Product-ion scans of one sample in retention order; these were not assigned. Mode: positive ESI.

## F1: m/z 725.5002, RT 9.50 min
Top (over 60%) at m/z 87.051.
Mid (5 to 25%) at m/z 115.080; 117.099; 145.090; 157.129; 175.139; 200.129; 203.133; 233.176; 258.169; 261.172; 409.271; 417.248; 447.291; 475.288; 505.340; 554.370; 631.412; 685.208; 704.466; 704.976; 705.482; 707.470; 721.728; 721.984; 722.231; 722.493.
Low (up to 5%) at m/z 438.293.

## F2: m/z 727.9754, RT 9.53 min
Top (over 60%) at m/z 727.978.
Mid (5 to 25%) at m/z 87.051; 203.132; 704.472; 704.975.
Low (up to 5%) at m/z 99.087; 108.093; 115.083; 117.098; 133.090; 175.140; 200.126; 233.178; 255.164; 261.176; 417.246; 467.315; 496.331; 533.331; 621.418; 649.405; 705.470; 707.462; 724.256; 724.498.

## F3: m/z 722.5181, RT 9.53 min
Top (over 60%) at m/z 87.051.
High (25 to 60%) at m/z 117.096; 203.133; 720.988.
Mid (5 to 25%) at m/z 99.088; 115.084; 133.092; 175.134; 200.127; 233.182; 234.181; 261.174; 395.254; 409.266; 417.255; 447.297; 467.316; 475.286; 489.325; 496.336; 504.829; 519.836; 525.353; 525.854; 533.349; 650.419; 719.471; 720.490.

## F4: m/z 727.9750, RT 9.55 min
Top (over 60%) at m/z 727.978.
Mid (5 to 25%) at m/z 87.051; 203.132.
Low (up to 5%) at m/z 99.085; 115.082; 117.096; 121.976; 166.094; 175.137; 186.129; 200.128; 233.179; 255.161; 261.177; 359.202; 402.265; 417.260; 419.255; 457.282; 475.290; 533.338; 577.379; 650.425; 704.476; 704.971; 707.458; 725.513; 726.167.

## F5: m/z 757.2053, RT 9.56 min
Top (over 60%) at m/z 117.097; 175.139; 447.297.
High (25 to 60%) at m/z 87.051; 99.087; 115.081; 157.128; 186.129; 233.179; 380.251; 389.252; 409.270; 438.292; 467.309; 496.332; 505.339; 525.348; 554.380; 563.380; 583.400; 621.423; 679.461; 737.503.
Mid (5 to 25%) at m/z 108.092; 438.793; 448.301; 564.379; 680.460.

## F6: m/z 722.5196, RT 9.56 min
Top (over 60%) at m/z 87.051.
High (25 to 60%) at m/z 117.098; 175.136.
Mid (5 to 25%) at m/z 89.060; 99.087; 115.084; 157.127; 200.126; 203.129; 233.180; 261.175; 359.214; 371.243; 380.248; 417.251; 447.287; 467.316; 491.322; 533.334; 548.370; 554.878; 563.383; 649.420; 679.458; 704.466; 707.464; 720.495; 720.993.

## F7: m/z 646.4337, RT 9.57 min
Top (over 60%) at m/z 646.431.
Mid (5 to 25%) at m/z 115.080; 157.129; 603.411.
Low (up to 5%) at m/z 99.086; 409.270; 438.292; 490.318; 496.335; 525.357; 605.366; 623.423.

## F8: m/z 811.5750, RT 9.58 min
Top (over 60%) at m/z 117.098; 175.139.
High (25 to 60%) at m/z 99.087; 157.127; 186.129; 215.151; 233.178; 351.229; 389.258; 424.275; 438.284; 453.296; 460.302; 467.309; 467.813; 482.313; 482.815; 505.346; 540.859; 621.422; 651.432; 679.468; 737.501; 795.546.
Mid (5 to 25%) at m/z 137.114; 419.270; 477.309; 491.323.

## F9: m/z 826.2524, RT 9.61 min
Top (over 60%) at m/z 117.096; 157.126; 175.137; 233.180.
High (25 to 60%) at m/z 99.087; 115.082; 215.151; 359.230; 388.246; 389.256; 417.270; 446.283; 467.314; 505.335; 533.350; 563.381; 591.384; 680.465; 737.508; 753.501; 795.557; 811.535.
Mid (5 to 25%) at m/z 108.093; 166.133; 438.296; 438.790; 477.312; 621.422.

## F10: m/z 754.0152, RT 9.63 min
Top (over 60%) at m/z 87.051; 117.097.
High (25 to 60%) at m/z 115.080; 175.138; 233.177; 380.244; 389.250; 409.269; 447.296; 496.328; 505.334.
Mid (5 to 25%) at m/z 99.087; 108.091; 157.125; 186.130; 203.129; 371.241; 438.289; 467.312; 496.829; 525.352; 554.374; 563.378; 612.416; 621.417; 679.465; 680.466; 737.506.

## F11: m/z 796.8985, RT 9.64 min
Top (over 60%) at m/z 115.082; 117.097; 175.139; 186.128; 380.254; 431.285; 793.497; 794.505.
High (25 to 60%) at m/z 99.088; 108.094; 157.114; 233.181; 402.260; 409.266; 431.783; 438.287; 447.297; 460.304; 467.314; 489.323; 505.335; 549.365; 554.371; 607.403; 665.452; 737.500; 781.537; 793.876.

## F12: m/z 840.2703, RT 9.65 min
Top (over 60%) at m/z 117.097; 175.139; 438.290; 467.315; 496.332.
High (25 to 60%) at m/z 99.088; 115.081; 157.124; 186.127; 233.178; 351.227; 371.242; 389.254; 447.295; 505.337; 554.376; 554.879; 555.379; 563.372; 583.890; 612.419; 670.450; 679.450; 737.504; 757.503; 783.874; 795.548; 836.537.

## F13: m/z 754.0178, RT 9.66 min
Top (over 60%) at m/z 87.052.
High (25 to 60%) at m/z 117.097; 175.138.
Mid (5 to 25%) at m/z 108.092; 115.082; 145.091; 157.128; 186.129; 203.134; 233.179; 351.224; 389.251; 409.268; 417.250; 438.294; 447.298; 467.313; 467.810; 496.336; 496.828; 505.339; 525.352; 554.367; 563.379; 621.421; 679.461; 733.488; 737.498.

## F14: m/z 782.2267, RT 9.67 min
Top (over 60%) at m/z 778.870; 779.206; 779.539.
High (25 to 60%) at m/z 779.872.
Mid (5 to 25%) at m/z 99.086; 117.098; 175.139; 233.181; 389.253; 409.269; 438.291; 438.788; 447.298; 467.311; 496.333; 505.341; 525.356; 554.372; 554.870; 563.375; 621.419; 679.469; 737.499; 764.198; 764.528; 780.212; 780.276; 780.541.

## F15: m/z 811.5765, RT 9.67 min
Top (over 60%) at m/z 117.098; 175.138.
High (25 to 60%) at m/z 87.051; 115.083; 157.109; 157.130; 186.128; 215.154; 233.180; 380.250; 389.251; 409.272; 447.297; 453.296; 467.313; 505.336; 569.381; 679.457; 737.504.
Mid (5 to 25%) at m/z 395.256; 438.291; 453.794; 482.318; 540.361; 563.382; 709.469; 767.515; 795.536.

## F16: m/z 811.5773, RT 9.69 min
Top (over 60%) at m/z 117.097; 157.127; 175.139; 233.179.
High (25 to 60%) at m/z 87.051; 99.087; 115.082; 215.151; 419.265; 424.273; 447.299; 453.296; 467.310; 482.319; 511.341; 540.351; 563.376; 621.421; 651.430; 679.468; 737.502.
Mid (5 to 25%) at m/z 186.130; 361.221; 395.261; 409.781; 496.331; 569.386; 709.466.

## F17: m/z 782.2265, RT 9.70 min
Top (over 60%) at m/z 778.873; 779.205; 779.538.
High (25 to 60%) at m/z 175.139.
Mid (5 to 25%) at m/z 87.051; 117.098; 233.182; 380.255; 389.255; 409.264; 438.290; 447.295; 467.308; 496.340; 505.337; 525.357; 554.372; 563.375; 621.424; 679.465; 737.501; 738.499; 764.198; 764.528; 779.876; 780.220; 780.275; 780.531.

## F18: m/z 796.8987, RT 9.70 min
Top (over 60%) at m/z 117.097; 793.500.
High (25 to 60%) at m/z 157.127; 175.138; 186.127; 233.178; 389.251; 431.783; 433.276; 438.290; 438.796; 447.293; 460.303; 467.316; 489.327; 496.339; 518.345; 525.348; 621.427; 737.503; 793.888; 794.504.
Mid (5 to 25%) at m/z 115.081; 373.241; 491.320; 547.367; 583.895; 679.471.

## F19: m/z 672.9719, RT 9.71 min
Top (over 60%) at m/z 117.098; 669.433; 669.933.
High (25 to 60%) at m/z 99.087; 157.129; 175.137; 380.247; 438.292; 583.385; 670.431.
Mid (5 to 25%) at m/z 87.051; 115.083; 255.162; 409.270; 410.254; 438.787; 454.287; 460.305; 467.314; 482.307; 496.335; 496.832; 505.329; 621.414; 652.451; 652.946; 670.938; 671.443.

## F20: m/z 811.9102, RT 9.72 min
Top (over 60%) at m/z 99.088; 117.097; 175.137; 453.294.
High (25 to 60%) at m/z 115.081; 157.126; 186.128; 233.179; 366.231; 389.256; 409.269; 424.272; 438.293; 453.791; 482.313; 496.332; 505.335; 511.343; 525.348; 569.389; 621.418; 665.457; 679.472; 709.468; 737.503; 767.515; 795.542; 796.545.

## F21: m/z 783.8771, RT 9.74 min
Top (over 60%) at m/z 783.878.
Mid (5 to 25%) at m/z 87.051; 117.096; 157.128; 175.138; 186.128; 233.175; 380.247; 389.253; 409.269; 438.291; 438.799; 447.297; 467.310; 467.812; 496.334; 496.829; 505.338; 525.350; 554.371; 563.375; 583.392; 621.418; 679.454; 737.500; 738.501; 764.194; 764.528.

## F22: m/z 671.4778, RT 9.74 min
Top (over 60%) at m/z 157.128; 669.431; 669.932.
High (25 to 60%) at m/z 117.098; 175.139; 554.377.
Mid (5 to 25%) at m/z 89.066; 176.141; 177.118; 186.129; 233.177; 380.252; 396.242; 409.276; 429.283; 431.283; 447.301; 460.296; 467.307; 482.324; 496.326; 496.829; 525.349; 525.854; 569.379; 583.390; 612.410; 652.952.

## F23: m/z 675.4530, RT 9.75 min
Top (over 60%) at m/z 675.447.
Mid (5 to 25%) at m/z 87.051; 117.098; 157.129; 175.138; 259.179; 313.206; 371.235; 409.268; 409.774; 447.295; 467.313; 483.305; 487.323; 496.334; 496.828; 511.330; 512.822; 525.349; 541.346; 554.369; 563.374; 583.390; 599.396; 641.428; 652.445; 673.458; 673.704.

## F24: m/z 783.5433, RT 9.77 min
Top (over 60%) at m/z 783.541.
High (25 to 60%) at m/z 87.052; 117.096; 186.129; 496.331.
Mid (5 to 25%) at m/z 99.087; 157.127; 175.137; 203.134; 233.180; 389.254; 409.272; 438.289; 447.296; 467.311; 467.810; 496.835; 505.336; 525.352; 554.375; 563.377; 583.397; 621.418; 679.460; 737.501; 764.190; 764.522; 779.876.

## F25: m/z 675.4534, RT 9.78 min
Top (over 60%) at m/z 675.449.
High (25 to 60%) at m/z 673.712.
Mid (5 to 25%) at m/z 87.053; 117.097; 157.128; 175.138; 233.178; 371.244; 380.248; 389.250; 409.270; 429.284; 435.290; 438.289; 447.281; 482.317; 496.326; 505.336; 525.360; 525.866; 526.361; 554.386; 554.874; 570.379; 583.396; 584.400; 653.411; 673.460.

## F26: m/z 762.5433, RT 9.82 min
Top (over 60%) at m/z 117.097; 175.139; 389.254; 409.270; 438.291; 447.295; 467.311; 496.331; 505.333; 621.418; 737.504.
High (25 to 60%) at m/z 99.088; 115.082; 157.128; 186.130; 215.149; 233.179; 313.200; 380.251; 409.775; 467.813; 496.836; 525.354; 525.853; 554.374; 563.380; 583.395; 679.459.

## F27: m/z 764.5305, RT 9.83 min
Top (over 60%) at m/z 764.528.
Mid (5 to 25%) at m/z 99.087; 117.097; 175.137; 186.129; 233.180; 313.201; 380.248; 389.253; 409.268; 409.773; 438.290; 438.795; 447.293; 467.311; 467.814; 496.331; 496.835; 505.337; 525.352; 525.853; 554.379; 554.870; 563.377; 583.395; 621.420; 679.465; 737.506.

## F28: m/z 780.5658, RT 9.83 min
Top (over 60%) at m/z 87.050; 117.097.
High (25 to 60%) at m/z 175.139; 186.130; 233.180; 380.249; 389.255; 409.270; 438.293; 447.295; 467.311; 467.813; 496.333; 525.355; 525.854; 554.376; 563.376; 621.421; 679.457; 737.503; 778.868.
Mid (5 to 25%) at m/z 99.087; 203.130; 505.339; 554.876; 583.397; 612.411; 680.461.

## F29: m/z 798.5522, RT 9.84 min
Top (over 60%) at m/z 798.552.
Mid (5 to 25%) at m/z 108.091; 117.097; 157.129; 175.136; 233.178; 402.263; 409.272; 431.280; 433.274; 438.293; 447.296; 460.306; 460.812; 489.321; 489.825; 496.331; 505.336; 525.354; 549.356; 554.373; 563.376; 621.418; 679.457; 723.481; 781.521; 795.547; 796.555.

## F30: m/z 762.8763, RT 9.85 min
Top (over 60%) at m/z 117.097; 175.138; 409.269; 438.291; 447.294; 467.311; 496.333; 505.335; 563.378; 621.420; 679.461; 737.504.
High (25 to 60%) at m/z 87.052; 99.087; 157.128; 186.127; 233.180; 380.249; 389.255; 438.791; 467.812; 496.835; 525.351; 525.851; 554.371; 583.392; 680.471; 738.507.

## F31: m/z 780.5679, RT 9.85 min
Top (over 60%) at m/z 87.051; 117.097.
High (25 to 60%) at m/z 115.081; 157.126; 175.138; 186.129; 233.178; 351.226; 380.248; 389.255; 409.269; 438.288; 447.296; 467.312; 496.330; 496.833; 505.335; 525.355; 525.853; 554.375; 563.378; 621.420; 679.461; 737.503; 778.875.
Mid (5 to 25%) at m/z 99.087; 438.794; 583.394.

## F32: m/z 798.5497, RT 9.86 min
Top (over 60%) at m/z 798.551.
Mid (5 to 25%) at m/z 99.087; 115.082; 117.097; 157.107; 157.128; 175.138; 313.201; 373.244; 409.267; 431.281; 433.277; 438.291; 460.302; 460.808; 467.313; 489.327; 496.333; 496.836; 505.336; 518.348; 525.349; 547.366; 554.370; 576.390; 621.421; 737.504; 795.544.

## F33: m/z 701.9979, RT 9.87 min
Top (over 60%) at m/z 698.954; 699.467; 699.727; 699.970.
High (25 to 60%) at m/z 117.095; 157.127; 175.136; 698.454; 700.223; 700.478.
Mid (5 to 25%) at m/z 87.051; 99.086; 115.081; 133.092; 159.145; 226.956; 233.181; 255.160; 409.277; 411.281; 447.290; 463.297; 547.369; 642.419; 675.956; 681.974; 685.712; 699.230.

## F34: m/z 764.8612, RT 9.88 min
Top (over 60%) at m/z 764.862.
High (25 to 60%) at m/z 467.309.
Mid (5 to 25%) at m/z 99.088; 117.097; 175.138; 233.180; 313.202; 351.231; 380.250; 389.254; 409.268; 438.291; 438.789; 447.294; 467.815; 496.329; 496.827; 505.336; 525.351; 525.850; 554.376; 554.875; 563.373; 583.394; 583.895; 621.422; 679.463; 737.499.

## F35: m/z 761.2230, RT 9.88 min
Top (over 60%) at m/z 117.097; 175.137; 186.128; 409.268; 438.290; 447.295; 467.313; 496.333; 505.338; 525.352; 554.375; 621.414; 737.505.
High (25 to 60%) at m/z 157.127; 233.178; 351.228; 380.247; 389.253; 409.777; 438.792; 467.811; 496.840; 563.381; 583.399; 679.456; 738.499; 757.513; 758.016.

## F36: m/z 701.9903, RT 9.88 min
Top (over 60%) at m/z 698.953; 699.469; 699.725; 699.975.
High (25 to 60%) at m/z 117.096; 157.129; 698.452; 700.224.
Mid (5 to 25%) at m/z 99.087; 115.080; 175.138; 184.077; 186.134; 215.168; 226.952; 233.180; 353.234; 371.240; 439.282; 505.329; 519.340; 525.854; 540.866; 547.367; 675.446; 684.958; 699.239; 700.481.

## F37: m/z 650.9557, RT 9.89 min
Top (over 60%) at m/z 409.267; 496.334; 647.437; 647.951; 648.092; 648.436; 649.106.
High (25 to 60%) at m/z 115.080; 117.098; 175.139; 233.181; 331.214; 380.751; 410.258; 431.284; 438.300; 439.286; 447.296; 453.303; 467.307; 497.318; 525.351; 544.703; 555.363; 583.389; 584.885; 648.193; 649.432.

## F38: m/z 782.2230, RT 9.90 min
Top (over 60%) at m/z 87.051; 117.097; 175.137; 233.179; 447.295; 467.314; 496.335.
High (25 to 60%) at m/z 99.087; 115.081; 157.126; 186.128; 371.244; 380.249; 389.256; 409.268; 438.291; 438.791; 467.815; 505.337; 525.352; 525.852; 554.373; 563.379; 621.420; 679.461; 737.502; 779.203; 779.535.

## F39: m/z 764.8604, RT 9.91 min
Top (over 60%) at m/z 764.864.
Mid (5 to 25%) at m/z 117.098; 157.109; 175.138; 186.130; 233.179; 380.250; 389.256; 409.269; 409.770; 438.291; 438.794; 447.294; 467.312; 467.810; 496.332; 496.835; 505.336; 525.354; 554.367; 554.877; 563.375; 583.399; 612.418; 621.421; 679.460; 737.502; 738.514.

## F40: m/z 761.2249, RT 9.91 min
Top (over 60%) at m/z 117.097; 175.138; 380.251; 409.270; 438.290; 447.295; 467.312; 496.331; 563.375; 737.506.
High (25 to 60%) at m/z 108.092; 157.108; 157.129; 186.129; 233.178; 389.253; 409.770; 438.790; 467.813; 496.833; 505.334; 525.355; 525.855; 554.375; 621.418; 679.459; 758.000; 758.505.

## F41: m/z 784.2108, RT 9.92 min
Top (over 60%) at m/z 784.210.
High (25 to 60%) at m/z 496.330.
Mid (5 to 25%) at m/z 87.051; 99.087; 117.097; 175.139; 380.249; 389.253; 409.267; 409.771; 438.291; 438.792; 447.295; 467.313; 467.811; 496.835; 505.333; 525.352; 525.854; 554.374; 554.874; 563.375; 583.398; 612.416; 621.415; 679.462; 737.506; 764.530.

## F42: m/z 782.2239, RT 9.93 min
Top (over 60%) at m/z 87.052; 117.097; 175.138; 233.180; 409.270; 438.291; 447.296; 467.313; 496.333; 563.378; 679.465; 737.502.
High (25 to 60%) at m/z 99.087; 115.082; 186.130; 313.201; 380.250; 389.254; 438.796; 496.831; 505.337; 525.353; 554.374; 583.396; 621.418; 738.509; 778.868; 779.538.

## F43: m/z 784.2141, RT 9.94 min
Top (over 60%) at m/z 784.209.
High (25 to 60%) at m/z 409.272; 467.311; 496.332; 525.355.
Mid (5 to 25%) at m/z 87.051; 99.087; 117.097; 157.126; 175.138; 351.227; 380.248; 389.254; 409.770; 438.292; 447.295; 467.814; 496.840; 505.337; 525.857; 554.371; 554.877; 563.378; 583.394; 621.418; 679.463; 737.503; 764.531.

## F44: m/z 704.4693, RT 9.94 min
Top (over 60%) at m/z 704.473.
Mid (5 to 25%) at m/z 99.085; 115.082; 117.097; 133.092; 157.128; 175.136; 186.130; 215.147; 224.176; 226.954; 233.176; 371.252; 482.818; 497.318; 525.855; 545.362; 554.370; 554.872; 569.887; 583.399; 584.388; 643.430; 679.451; 681.466; 684.965; 688.719; 701.479.

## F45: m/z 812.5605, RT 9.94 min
Top (over 60%) at m/z 87.051.
High (25 to 60%) at m/z 99.087; 117.096; 203.133.
Mid (5 to 25%) at m/z 88.054; 115.082; 145.091; 157.127; 175.136; 233.178; 261.171; 395.257; 409.273; 417.246; 419.267; 438.290; 447.296; 453.294; 453.802; 467.313; 477.304; 496.334; 496.836; 547.365; 554.373; 569.377; 795.547; 812.572.

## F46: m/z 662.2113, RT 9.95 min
Top (over 60%) at m/z 117.097; 175.139; 467.314; 525.356.
High (25 to 60%) at m/z 87.051; 133.090; 137.112; 151.091; 351.729; 377.220; 402.256; 403.252; 409.270; 433.281; 438.292; 448.302; 460.309; 460.810; 461.793; 496.336; 497.333; 505.329; 519.338; 554.876; 583.397; 583.898; 612.408; 622.422.

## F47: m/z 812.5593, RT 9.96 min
Top (over 60%) at m/z 87.051.
High (25 to 60%) at m/z 117.097; 175.137.
Mid (5 to 25%) at m/z 99.087; 115.083; 145.091; 200.128; 203.134; 229.150; 233.175; 261.175; 395.257; 424.274; 431.288; 438.296; 447.300; 453.294; 467.307; 475.290; 482.315; 496.332; 496.833; 511.337; 540.357; 554.378; 781.527; 795.539; 812.564.

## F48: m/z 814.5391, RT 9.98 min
Top (over 60%) at m/z 814.536.
High (25 to 60%) at m/z 87.051; 812.892.
Mid (5 to 25%) at m/z 175.138; 200.127; 203.132; 229.147; 438.291; 812.560.
Low (up to 5%) at m/z 81.038; 99.087; 117.096; 157.126; 186.129; 261.173; 395.253; 453.294; 496.328; 525.351; 554.372; 569.380; 598.405; 621.423; 679.467; 737.508; 764.535; 791.536; 812.800.

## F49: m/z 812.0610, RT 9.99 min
Top (over 60%) at m/z 87.051.
High (25 to 60%) at m/z 117.097; 157.127; 175.139; 203.133; 233.178.
Mid (5 to 25%) at m/z 81.038; 99.088; 115.082; 145.091; 200.124; 261.173; 291.226; 361.220; 373.247; 409.270; 424.281; 460.303; 475.289; 477.309; 505.333; 540.351; 563.380; 569.385; 621.417; 649.426; 767.513; 795.541.

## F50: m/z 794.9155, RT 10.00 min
Top (over 60%) at m/z 117.097; 175.138; 233.178; 431.282; 438.290; 460.304; 489.325; 518.345.
High (25 to 60%) at m/z 115.081; 157.127; 186.131; 375.238; 389.256; 402.258; 409.270; 409.765; 433.279; 438.788; 447.293; 467.311; 467.811; 496.333; 525.351; 547.366; 554.374; 563.376; 679.461; 781.527.

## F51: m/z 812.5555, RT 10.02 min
Top (over 60%) at m/z 87.051.
High (25 to 60%) at m/z 99.088; 117.097; 203.132.
Mid (5 to 25%) at m/z 115.081; 157.127; 175.138; 186.129; 200.128; 206.143; 233.180; 261.172; 409.273; 438.291; 447.295; 467.319; 482.316; 489.826; 496.342; 505.328; 525.853; 569.887; 598.398; 621.415; 737.499; 767.515; 781.530; 812.547.

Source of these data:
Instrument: impact
Run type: blank
Method: LC-MS C18 positive ESI, maXis Impact
